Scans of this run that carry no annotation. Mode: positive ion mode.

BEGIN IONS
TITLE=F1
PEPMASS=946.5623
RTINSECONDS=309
603.532 100
700.484 5
929.545 65
946.574 16
END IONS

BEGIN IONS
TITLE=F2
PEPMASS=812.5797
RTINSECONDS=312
184.073 12
552.504 2
623.501 13
627.528 2
752.430 4
754.535 100
794.593 3
795.519 4
812.571 74
END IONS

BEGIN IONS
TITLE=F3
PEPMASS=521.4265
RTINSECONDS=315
59.063 30
363.350 3
459.420 6
476.450 22
504.291 3
504.324 1
504.387 4
521.425 100
END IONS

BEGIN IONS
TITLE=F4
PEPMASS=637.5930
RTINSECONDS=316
59.064 6
210.185 2
211.202 2
227.206 4
285.243 2
495.439 7
496.444 70
522.461 4
547.519 22
637.597 100
END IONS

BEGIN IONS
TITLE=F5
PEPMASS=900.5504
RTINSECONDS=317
313.264 3
599.498 23
623.500 100
625.519 2
726.497 4
726.513 4
727.495 4
728.492 5
742.446 2
882.568 2
883.514 5
883.544 10
900.548 37
END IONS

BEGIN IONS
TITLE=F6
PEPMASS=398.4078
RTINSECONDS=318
59.063 100
88.111 3
340.357 52
363.331 7
381.336 6
381.366 4
398.412 87
END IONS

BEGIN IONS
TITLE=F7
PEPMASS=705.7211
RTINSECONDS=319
125.000 3
184.072 100
185.076 30
331.335 3
340.357 65
349.347 7
366.373 75
703.266 4
END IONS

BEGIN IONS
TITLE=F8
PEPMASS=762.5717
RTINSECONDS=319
184.072 14
621.541 3
704.520 100
762.571 30
END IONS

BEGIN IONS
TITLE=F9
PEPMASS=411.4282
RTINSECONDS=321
59.065 4
60.068 1
133.144 1
149.027 1
327.290 13
331.332 2
366.366 5
366.390 2
376.281 3
394.318 8
411.429 100
END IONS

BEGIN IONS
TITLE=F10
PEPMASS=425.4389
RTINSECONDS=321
57.076 2
59.064 100
60.065 13
60.085 3
155.070 7
239.147 5
240.144 2
281.211 8
349.345 9
352.360 3
366.369 30
408.341 2
END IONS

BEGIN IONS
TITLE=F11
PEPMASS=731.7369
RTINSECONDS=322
184.072 66
185.076 13
331.336 3
349.346 9
366.372 100
655.530 3
731.736 39
END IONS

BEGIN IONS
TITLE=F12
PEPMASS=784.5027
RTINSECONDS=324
184.071 7
313.272 4
338.350 2
429.374 8
599.500 72
625.510 2
643.535 2
726.515 7
726.543 2
752.521 2
766.567 2
784.510 100
END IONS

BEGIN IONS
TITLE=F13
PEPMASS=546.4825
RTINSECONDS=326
100.113 46
156.113 4
470.375 7
529.352 4
546.489 100
END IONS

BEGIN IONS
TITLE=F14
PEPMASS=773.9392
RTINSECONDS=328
138.056 14
168.065 11
184.071 14
186.074 22
204.085 27
264.266 41
274.092 78
292.102 75
366.124 13
366.143 28
454.149 11
454.171 9
496.320 9
526.324 9
548.537 100
619.397 23
628.390 43
657.236 60
715.533 17
715.560 19
728.622 11
773.947 99
END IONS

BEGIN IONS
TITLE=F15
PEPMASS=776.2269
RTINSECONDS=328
146.981 2
184.072 3
223.062 4
267.001 3
281.051 11
297.082 5
341.016 9
355.068 29
371.101 31
389.110 3
429.086 15
445.119 19
503.106 12
519.136 5
571.480 3
593.452 45
717.439 50
718.532 8
730.532 2
731.524 2
741.193 14
776.230 100
END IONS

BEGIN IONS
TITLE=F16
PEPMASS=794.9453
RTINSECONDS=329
184.073 74
316.087 19
316.104 21
334.109 49
366.135 33
387.277 17
492.306 19
530.503 15
548.540 85
566.536 30
692.516 28
693.524 87
693.554 22
707.520 34
736.592 35
741.632 12
752.534 19
754.524 18
776.536 18
776.568 30
777.524 20
794.944 100
END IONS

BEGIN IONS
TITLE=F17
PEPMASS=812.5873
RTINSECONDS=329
184.073 11
754.536 100
812.588 27
END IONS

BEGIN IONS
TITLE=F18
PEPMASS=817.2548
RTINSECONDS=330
184.073 11
337.274 5
338.278 4
339.289 24
340.291 21
363.288 19
364.293 21
365.303 3
366.307 4
600.498 2
601.505 9
628.536 2
730.534 100
764.540 2
782.536 9
800.547 29
817.253 25
END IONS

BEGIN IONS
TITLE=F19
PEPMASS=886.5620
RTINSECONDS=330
609.521 100
626.517 11
701.547 15
869.548 38
886.553 49
END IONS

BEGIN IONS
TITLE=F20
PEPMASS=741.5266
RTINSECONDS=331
146.980 1
184.075 7
313.276 4
314.278 3
536.478 2
547.464 3
558.480 7
569.444 5
600.499 2
682.475 19
693.433 5
693.455 2
706.490 1
723.514 2
724.490 2
724.521 3
730.535 39
730.582 2
731.520 3
741.532 100
END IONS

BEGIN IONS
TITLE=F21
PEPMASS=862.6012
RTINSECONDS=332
184.072 10
585.519 2
601.516 5
602.521 33
731.539 5
804.552 100
862.601 40
END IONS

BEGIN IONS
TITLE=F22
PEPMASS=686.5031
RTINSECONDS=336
146.976 1
481.457 3
503.466 1
545.455 29
571.474 1
627.433 14
686.503 100
END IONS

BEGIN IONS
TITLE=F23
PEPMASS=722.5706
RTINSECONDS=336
184.073 20
664.525 61
720.255 1
722.567 100
END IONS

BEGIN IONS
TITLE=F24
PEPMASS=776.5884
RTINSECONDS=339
184.073 16
340.293 2
718.537 100
776.580 53
END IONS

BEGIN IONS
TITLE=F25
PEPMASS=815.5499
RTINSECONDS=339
184.073 11
313.273 4
599.501 86
756.553 7
757.555 100
798.527 17
END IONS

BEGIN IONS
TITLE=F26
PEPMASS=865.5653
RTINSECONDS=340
184.073 8
649.517 95
806.562 5
807.570 100
848.542 21
END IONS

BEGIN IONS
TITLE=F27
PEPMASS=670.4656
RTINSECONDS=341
105.071 10
413.327 7
533.379 8
547.357 5
635.426 4
653.436 100
670.462 67
END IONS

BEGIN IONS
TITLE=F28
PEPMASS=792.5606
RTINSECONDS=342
184.073 13
313.273 2
337.275 2
339.289 51
341.305 3
365.304 2
575.505 2
576.506 13
603.527 3
739.518 1
757.534 5
775.543 18
792.553 100
END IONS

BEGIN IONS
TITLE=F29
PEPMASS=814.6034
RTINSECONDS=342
184.073 11
756.550 100
814.601 21
END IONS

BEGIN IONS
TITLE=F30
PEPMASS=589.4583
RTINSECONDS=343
59.064 15
589.454 100
END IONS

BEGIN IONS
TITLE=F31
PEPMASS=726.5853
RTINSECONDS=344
542.488 12
543.492 51
666.482 10
667.485 100
END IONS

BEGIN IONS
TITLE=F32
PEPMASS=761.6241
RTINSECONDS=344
184.073 25
703.573 100
761.626 18
END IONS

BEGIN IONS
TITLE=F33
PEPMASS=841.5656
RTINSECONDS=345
339.287 5
625.517 100
783.562 11
824.537 19
841.566 26
END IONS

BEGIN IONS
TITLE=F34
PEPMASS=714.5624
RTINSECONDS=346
184.072 20
542.491 7
573.486 100
666.481 13
703.572 39
704.575 3
END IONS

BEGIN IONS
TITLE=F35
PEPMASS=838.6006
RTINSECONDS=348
184.073 18
577.519 3
578.521 19
651.534 3
652.533 2
653.546 68
697.514 12
706.536 10
707.538 52
780.549 100
820.605 2
END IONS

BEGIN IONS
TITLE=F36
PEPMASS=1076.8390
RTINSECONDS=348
184.073 7
706.532 100
707.534 56
724.030 2
725.555 2
END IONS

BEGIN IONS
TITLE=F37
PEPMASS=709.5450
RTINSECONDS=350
125.000 1
184.073 27
185.076 14
186.078 11
187.080 2
706.536 1
707.276 1
709.544 100
END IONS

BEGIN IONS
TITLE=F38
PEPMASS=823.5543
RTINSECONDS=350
102.056 9
184.074 26
279.267 3
324.290 10
385.273 7
496.337 7
566.285 17
607.508 45
638.540 5
640.526 6
706.536 100
707.541 11
708.544 23
806.533 49
END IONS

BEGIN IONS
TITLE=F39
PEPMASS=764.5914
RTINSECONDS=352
184.073 15
579.523 6
623.501 18
706.534 100
END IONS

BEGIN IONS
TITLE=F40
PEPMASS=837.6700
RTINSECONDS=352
651.531 12
652.534 100
706.532 4
END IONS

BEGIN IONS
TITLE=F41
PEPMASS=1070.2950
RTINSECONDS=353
184.071 4
669.454 3
706.534 82
728.512 100
729.500 7
782.554 4
END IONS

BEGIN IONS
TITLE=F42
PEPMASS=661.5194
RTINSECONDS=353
264.268 7
280.262 4
502.496 28
520.506 100
600.462 3
643.513 12
644.381 3
661.524 80
END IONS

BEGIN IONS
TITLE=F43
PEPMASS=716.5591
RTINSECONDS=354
184.073 19
252.268 1
264.269 10
506.494 3
518.492 17
520.512 1
536.501 21
554.513 2
575.495 5
698.554 51
716.556 100
END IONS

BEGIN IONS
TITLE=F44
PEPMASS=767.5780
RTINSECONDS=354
551.502 31
577.518 11
578.521 100
750.532 15
END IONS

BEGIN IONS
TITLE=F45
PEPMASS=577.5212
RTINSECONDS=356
102.057 3
203.178 2
269.224 2
361.274 70
542.290 6
560.299 24
577.518 100
END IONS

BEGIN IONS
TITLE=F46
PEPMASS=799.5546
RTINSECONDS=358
102.057 19
149.024 4
184.075 16
222.017 2
279.267 5
324.291 19
361.277 13
391.286 9
392.285 8
496.299 3
496.329 5
522.359 2
542.284 31
578.524 2
583.505 80
739.568 25
741.562 4
782.533 100
END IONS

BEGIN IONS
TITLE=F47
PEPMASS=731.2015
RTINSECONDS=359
124.999 4
184.073 100
185.077 24
186.075 7
705.561 8
706.535 6
706.597 3
707.548 13
707.580 3
728.504 4
728.581 17
729.538 6
731.205 5
END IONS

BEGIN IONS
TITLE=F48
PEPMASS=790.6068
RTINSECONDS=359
184.073 13
605.540 7
649.519 7
732.550 100
790.597 18
END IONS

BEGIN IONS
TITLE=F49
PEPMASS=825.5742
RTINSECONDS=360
102.056 22
324.289 5
350.305 13
361.275 8
387.288 4
522.317 4
542.286 31
568.303 11
609.522 97
808.547 100
825.576 83
END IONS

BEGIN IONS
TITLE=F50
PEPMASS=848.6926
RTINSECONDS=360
184.072 11
222.013 4
588.540 7
624.510 2
732.547 19
733.551 100
848.689 13
END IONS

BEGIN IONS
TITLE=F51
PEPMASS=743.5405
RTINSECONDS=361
146.981 2
184.073 23
549.488 2
571.471 10
602.511 9
684.474 3
695.460 14
732.552 100
733.554 5
743.549 76
END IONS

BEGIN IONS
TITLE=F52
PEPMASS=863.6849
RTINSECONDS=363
184.073 14
603.532 5
678.551 14
732.549 100
863.677 93
END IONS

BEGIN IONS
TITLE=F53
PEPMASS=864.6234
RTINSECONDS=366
184.072 7
522.522 4
540.536 8
587.530 2
679.564 100
723.534 6
732.546 4
733.556 27
806.570 28
END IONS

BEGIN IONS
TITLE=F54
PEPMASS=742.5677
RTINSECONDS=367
184.072 17
559.469 1
599.503 2
600.503 3
601.508 25
627.533 1
683.460 2
724.571 1
733.551 1
734.562 1
742.564 100
END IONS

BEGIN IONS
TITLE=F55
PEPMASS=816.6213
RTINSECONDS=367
184.073 12
631.554 9
758.566 100
END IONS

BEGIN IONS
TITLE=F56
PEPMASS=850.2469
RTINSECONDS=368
223.061 4
266.998 4
281.048 8
297.082 3
341.017 7
355.069 32
371.102 24
429.084 14
445.119 21
463.135 2
503.096 3
519.139 3
577.116 2
651.534 74
665.549 15
732.545 2
733.542 2
758.566 2
815.170 2
815.205 9
815.235 3
850.249 100
END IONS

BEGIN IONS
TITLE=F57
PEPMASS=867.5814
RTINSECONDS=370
184.073 9
590.557 4
651.533 50
808.581 6
809.587 100
850.562 10
END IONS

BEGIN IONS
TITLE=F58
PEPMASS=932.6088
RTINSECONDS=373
654.553 3
655.565 100
915.587 18
932.615 22
END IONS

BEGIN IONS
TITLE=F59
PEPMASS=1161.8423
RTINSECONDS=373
184.076 23
732.570 17
733.554 36
746.566 46
747.564 16
755.518 18
758.570 100
759.547 18
759.582 42
780.544 77
781.553 48
782.542 28
782.572 22
784.586 61
785.596 39
806.549 16
806.581 21
807.577 27
808.582 71
809.574 39
810.591 22
831.565 24
END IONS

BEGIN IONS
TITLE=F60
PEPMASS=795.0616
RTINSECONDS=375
184.074 57
339.288 9
578.519 15
579.532 28
597.496 7
623.507 11
648.501 12
721.478 12
722.469 7
755.515 9
758.567 83
759.576 100
771.498 21
772.496 10
772.510 7
780.549 92
781.558 79
783.580 12
784.571 14
785.578 12
786.588 11
795.060 90
END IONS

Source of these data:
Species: Homo sapiens
Material: cultured cells
Genotype: scrambled shRNA control
Strain: GSC 8-11
Title: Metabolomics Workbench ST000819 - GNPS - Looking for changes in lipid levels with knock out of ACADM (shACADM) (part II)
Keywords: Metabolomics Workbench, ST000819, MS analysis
